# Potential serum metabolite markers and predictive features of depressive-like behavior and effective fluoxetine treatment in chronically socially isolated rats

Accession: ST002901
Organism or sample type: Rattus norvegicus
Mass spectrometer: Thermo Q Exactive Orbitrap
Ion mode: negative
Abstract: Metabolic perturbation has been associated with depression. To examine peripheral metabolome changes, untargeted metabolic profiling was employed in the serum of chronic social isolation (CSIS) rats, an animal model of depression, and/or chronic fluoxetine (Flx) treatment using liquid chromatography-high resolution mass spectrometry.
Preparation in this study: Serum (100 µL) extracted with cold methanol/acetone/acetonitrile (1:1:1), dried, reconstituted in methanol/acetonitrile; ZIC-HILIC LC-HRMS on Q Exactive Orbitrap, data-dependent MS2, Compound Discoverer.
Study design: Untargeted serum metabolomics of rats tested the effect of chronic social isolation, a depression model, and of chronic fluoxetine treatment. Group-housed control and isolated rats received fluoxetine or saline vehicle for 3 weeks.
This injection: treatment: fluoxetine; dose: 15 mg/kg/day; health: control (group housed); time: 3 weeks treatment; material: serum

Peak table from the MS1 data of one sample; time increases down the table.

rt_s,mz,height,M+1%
743,219.0990,4.7e4,-
743,158.0162,2.3e4,-
743,134.0472,2.0e4,-
743,160.0229,1.7e4,-
743,156.0677,1.2e4,-
743,191.9951,9.0e3,-
747,86.0002,2.4e5,-
747,129.9770,1.2e5,-
747,384.9353,4.9e4,-
747,452.9226,3.4e4,-
747,292.9867,3.0e4,-
747,520.9099,2.4e4,-
747,375.1021,2.2e4,-
747,148.9812,1.6e4,-
747,140.0114,1.1e4,-
747,264.9342,1.1e4,-
747,188.9340,1.1e4,-
747,170.9454,9.2e3,-
750,162.0783,2.0e5,-
750,136.8644,6.6e4,-
750,203.0179,4.4e4,-
750,146.9843,4.1e4,-
750,360.9740,2.4e4,-
750,230.0648,1.9e4,-
750,119.9483,1.8e4,-
750,428.9618,1.6e4,-
750,238.9321,1.4e4,-
750,94.9259,1.4e4,-
750,306.9191,1.3e4,-
753,174.0028,2.9e5,-
753,201.0388,2.7e5,7
753,269.0878,2.3e5,10
753,227.1042,2.3e5,12
753,134.8661,1.5e5,-
753,307.1146,1.4e5,14
753,128.9609,1.2e5,-
753,155.8753,8.6e4,-
753,131.0836,5.8e4,-
753,247.0436,5.7e4,-
753,308.0987,4.9e4,-
753,735.3665,4.2e4,-
753,264.1089,2.9e4,-
753,92.9287,1.8e4,-
753,197.9639,1.4e4,-
753,238.9499,1.3e4,-
753,802.5620,1.2e4,-
753,138.8614,1.1e4,-
753,162.0207,9.0e3,-
753,90.9340,8.7e3,-
757,71.0139,1.3e5,-
757,220.0079,5.3e4,-
757,400.1118,4.0e4,-
757,858.4585,3.8e4,30
757,89.0343,3.7e4,-
757,281.1076,3.6e4,-
757,150.9989,3.2e4,-
757,300.1930,2.6e4,-
757,378.2414,2.0e4,-
757,267.0722,2.0e4,-
757,217.0302,1.6e4,-
757,121.0421,1.0e4,-
760,225.0498,5.6e5,-
760,141.0682,2.3e5,-
760,243.9681,1.1e5,-
760,422.1270,8.8e4,-
760,221.0127,7.6e4,-
760,129.0400,4.2e4,-
760,163.0259,3.4e4,-
760,187.0426,2.9e4,-
760,159.0785,2.8e4,-
760,540.3304,2.3e4,-
760,173.9634,2.0e4,-
760,404.1193,1.8e4,-
760,287.0636,1.3e4,-
760,139.0048,1.3e4,-
760,127.0049,1.0e4,-
760,130.0634,9.2e3,-
763,149.0465,3.9e5,-
763,131.0879,2.5e5,-
763,310.0634,1.4e5,-
763,175.0733,1.1e5,-
763,117.0207,1.0e5,-
763,320.0183,5.2e4,-
763,115.0049,5.1e4,-
763,361.0228,4.1e4,-
763,378.0506,3.8e4,-
763,73.0296,3.6e4,-
763,99.9267,3.2e4,-
763,144.0677,2.9e4,-
763,144.0314,2.9e4,-
763,143.0724,2.8e4,-
763,175.0257,2.6e4,-
763,111.0102,2.5e4,-
763,124.0165,1.7e4,-
763,293.0990,1.6e4,-
763,181.0728,1.5e4,-
763,124.0416,1.4e4,-
763,155.9530,1.4e4,-
763,163.0622,1.3e4,-
763,123.0213,1.1e4,-
767,175.0867,3.9e5,-
767,132.0808,3.5e5,-
767,157.0628,2.7e5,-
767,210.0656,2.4e5,-
767,220.0943,1.4e5,-
767,439.1531,1.3e5,-
767,105.0205,1.1e5,-
767,232.0472,1.0e5,-
767,114.0573,9.9e4,-
767,171.9479,8.7e4,-
767,270.0652,7.4e4,-
767,89.0028,7.4e4,-
767,264.1201,7.4e4,-
767,212.0626,7.3e4,-
767,259.0658,6.0e4,-
767,286.1020,5.2e4,-
767,302.0314,4.6e4,-
767,126.0322,4.1e4,-
767,129.0206,3.8e4,-
767,148.9922,3.3e4,-
767,232.9318,2.8e4,-
767,234.0443,2.8e4,-
767,88.0046,2.7e4,-
767,122.0009,1.9e4,-
767,205.0361,1.6e4,-
767,195.0404,1.6e4,-
767,253.0567,1.5e4,-
767,288.0562,9.9e3,-
770,286.0601,1.5e5,-
770,246.1095,8.6e4,-
770,89.0468,6.0e4,-
770,171.0421,3.6e4,-
770,284.1250,2.4e4,-
770,77.0157,1.7e4,-
770,164.0476,1.1e4,-
773,75.0091,3.9e5,-
776,89.0223,3.2e5,-
776,126.9372,3.0e5,-
776,181.0297,1.5e5,-
776,832.8756,7.3e4,82
776,700.1924,5.4e4,-
776,89.0037,4.8e4,-
776,595.2810,1.4e4,-
776,118.0604,9.2e3,-
776,80.9173,8.9e3,-
780,268.0859,3.7e5,-
780,116.9085,1.1e5,-
780,282.0359,6.0e4,-
780,529.7546,2.6e4,-
780,155.0473,2.6e4,-
780,423.1974,2.0e4,-
780,293.0491,2.0e4,-
780,259.0934,1.9e4,-
780,269.0271,1.7e4,-
780,130.9588,1.4e4,-
780,324.0935,1.3e4,-
780,121.0057,1.3e4,-
780,139.0161,9.5e3,-
783,303.1309,5.5e5,11
783,296.0863,3.8e5,10
783,101.0255,3.3e5,-
783,401.2152,2.7e5,18
783,549.1668,1.9e5,20
783,73.9707,9.6e4,-
783,256.0940,8.9e4,-
783,178.0729,7.9e4,-
783,364.0739,6.5e4,-
783,325.1127,5.1e4,-
783,432.0611,2.8e4,-
783,275.1016,2.3e4,-
783,354.0449,1.6e4,-
783,393.1004,1.0e4,-
783,153.0316,9.8e3,-
783,95.0257,8.2e3,-
786,233.0782,4.9e5,9
786,83.0255,7.3e4,-
786,89.0471,6.6e4,-
786,255.0600,6.2e4,-
786,266.0879,3.9e4,-
786,242.0521,3.7e4,-
786,185.0130,2.5e4,-
786,280.0285,2.5e4,-
786,250.0182,1.7e4,-
786,78.9191,8.8e3,-
786,172.9478,8.6e3,-
786,213.0887,8.3e3,-
790,387.1146,4.1e4,-
790,154.9485,2.3e4,-
790,265.1041,1.2e4,-
790,165.0566,9.1e3,-
793,174.0028,3.4e5,-
793,293.0812,1.2e5,-
793,102.9579,7.5e4,-
793,248.9606,5.3e4,-
793,316.9477,3.8e4,-
793,236.0778,3.6e4,-
793,137.0370,2.2e4,-
793,384.9354,1.9e4,-
793,309.1304,1.8e4,-
793,651.3162,1.7e4,-
793,428.9614,1.3e4,-
793,177.0129,1.2e4,-
793,171.1036,1.2e4,-
796,157.0128,3.3e5,-
796,118.0524,1.9e5,-
796,215.0334,5.6e4,-
796,645.8032,4.4e4,53
796,89.0344,4.4e4,-
796,228.0631,3.2e4,-
796,112.9835,2.4e4,-
796,312.1303,1.8e4,-
796,452.9223,1.7e4,-
796,307.0646,1.4e4,-
796,204.0486,1.3e4,-
796,240.9469,1.1e4,-
796,306.9191,1.0e4,-
796,146.9625,9.0e3,-
800,132.8691,4.1e5,-
800,202.0840,7.2e4,-
800,172.9587,5.0e4,-
800,314.0187,4.6e4,-
800,259.0128,4.1e4,-
800,205.0834,3.0e4,-
800,218.9638,2.7e4,-
800,336.1413,2.5e4,-
800,89.0321,2.2e4,-
800,217.0301,1.9e4,-
800,157.0376,1.6e4,-
800,258.0749,1.4e4,-
800,229.9527,1.3e4,-
800,268.1037,1.1e4,-
800,132.0679,9.6e3,-
800,238.9321,8.8e3,-
803,101.0254,3.1e5,-
803,275.0319,2.4e5,-
803,71.0139,1.1e5,-
803,235.9265,1.1e5,-
803,124.0086,6.0e4,-
803,246.1096,4.9e4,-
803,296.0080,1.8e4,-
803,232.9250,1.1e4,-
806,696.3273,3.5e5,79
806,129.0570,2.6e5,-
806,91.0294,2.2e5,-
806,147.0422,6.8e4,-
806,260.0887,6.7e4,-
806,262.9895,4.3e4,-
806,135.9721,3.7e4,-
806,241.1310,3.7e4,-
806,286.1772,3.3e4,-
806,300.1201,2.9e4,-
806,197.9638,2.5e4,-
806,162.8950,2.1e4,-
806,121.9454,1.6e4,-
806,568.3619,1.1e4,-
806,340.9596,9.2e3,-
810,666.3214,5.2e5,66
810,116.9085,1.3e5,-
810,677.3129,3.7e4,-
810,591.2695,2.8e4,76
810,187.0088,2.3e4,-
810,244.9683,1.0e4,-
810,152.0363,9.0e3,-
810,94.9816,8.5e3,-
813,126.9372,3.6e5,-
813,648.1997,1.7e5,23
813,641.7941,1.4e5,66
813,188.9871,2.2e4,-
813,716.1872,2.0e4,-
813,211.9141,1.5e4,-
813,115.0221,1.3e4,-
813,142.9829,1.1e4,-
816,61.9882,4.3e5,-
816,71.0139,1.1e5,-
816,235.9265,9.1e4,-
816,162.8402,5.0e4,-
816,189.9323,4.7e4,-
816,307.1147,4.6e4,-
816,652.7850,4.5e4,-
816,160.8430,4.3e4,-
816,110.9866,4.1e4,-
816,188.9500,3.8e4,-
816,178.9213,3.5e4,-
816,258.9157,2.7e4,-
816,145.9428,1.9e4,-
816,326.9036,1.8e4,-
816,230.9972,1.7e4,-
816,98.9079,1.6e4,-
816,128.8794,1.1e4,-
816,342.9572,1.1e4,-
820,786.3526,6.3e4,76
820,724.8381,2.8e4,74
820,360.9740,1.9e4,-
820,160.8980,1.9e4,-
820,868.3946,1.7e4,-
820,323.1460,1.5e4,-
820,244.0941,1.4e4,-
820,123.0101,1.2e4,-
820,213.9112,1.1e4,-
820,146.0259,8.5e3,-
823,258.0387,9.1e4,-
823,119.9483,4.2e4,-
823,89.0345,3.9e4,-
823,217.0835,1.4e4,-
826,61.9883,3.9e5,-
826,146.9671,2.2e5,-
826,116.9085,1.3e5,-
826,129.9770,7.5e4,-
826,161.0578,5.8e4,-
826,136.0892,3.9e4,-
826,180.0788,3.4e4,-
826,112.9912,2.1e4,-
826,171.0074,1.9e4,-
826,259.1197,1.6e4,-
826,164.8920,1.1e4,-
826,162.0207,1.1e4,-
826,129.0319,9.5e3,-
826,197.0228,8.5e3,-
830,333.0593,2.6e5,-
830,273.1204,1.6e5,-
830,94.0055,1.5e4,-
830,89.0078,1.4e4,-
830,118.0061,1.1e4,-
830,303.2329,8.6e3,-
833,157.8731,7.2e4,-
833,91.0030,3.1e4,-
833,145.0994,1.2e4,-
833,199.0231,8.6e3,-
836,559.2037,2.1e5,20
836,356.0987,1.9e5,11
836,346.1272,1.1e5,-
836,627.1915,7.9e4,-
836,438.0755,5.8e4,-
836,302.1161,5.1e4,-
836,294.0691,2.3e4,-
836,402.0253,1.4e4,-
836,386.0626,1.4e4,-
836,448.0316,1.2e4,-
836,186.9237,1.0e4,-
836,185.0827,8.2e3,-
840,370.0883,2.4e5,11
840,292.0723,7.0e4,-
840,319.0914,4.2e4,-
840,168.0440,2.9e4,-
840,152.9969,2.7e4,-
840,78.9589,2.4e4,-
840,75.5269,2.4e4,-
840,163.9093,2.2e4,-
840,695.1786,2.1e4,-
840,259.1045,1.9e4,-
840,165.9068,1.0e4,-
840,261.0592,9.9e3,-
840,763.1672,9.1e3,-
840,164.0363,8.9e3,-
843,201.0388,3.8e5,7
843,91.0292,2.3e5,-
843,155.8753,1.9e5,-
843,89.0161,4.6e4,-
843,232.0941,3.2e4,-
843,204.0486,2.6e4,-
843,155.0473,2.5e4,-
843,159.8704,2.0e4,-
843,224.0682,1.9e4,-
843,414.1148,1.8e4,-
843,506.0628,1.8e4,-
843,194.1040,1.4e4,-
843,482.1018,1.3e4,-
843,360.0595,1.2e4,-
843,127.0047,9.9e3,-
843,428.0469,9.6e3,-
846,89.0027,6.4e4,-
846,661.3050,2.2e4,44
846,268.1037,1.3e4,-
846,550.0897,1.2e4,-
846,210.0705,8.5e3,-
850,89.0224,2.4e5,-
850,581.2662,2.4e4,-
850,747.3468,1.0e4,-
853,118.0524,1.3e5,-
853,89.0471,5.6e4,-
853,195.9928,2.8e4,-
853,336.8588,2.4e4,-
853,175.0062,1.4e4,-
853,306.9992,1.2e4,-
853,280.0284,1.1e4,-
853,250.0181,8.7e3,-
856,132.8691,4.6e5,-
856,134.8662,3.2e5,-
856,237.0554,1.8e5,-
856,136.8643,1.3e5,-
856,711.8292,5.9e4,82
856,124.0086,4.3e4,-
856,242.0521,4.0e4,-
856,259.0369,3.0e4,-
856,220.0079,2.8e4,-
856,178.8814,1.8e4,-
856,293.0489,1.5e4,-
856,384.9351,1.2e4,-
856,229.1558,1.1e4,-
856,340.9602,1.0e4,-
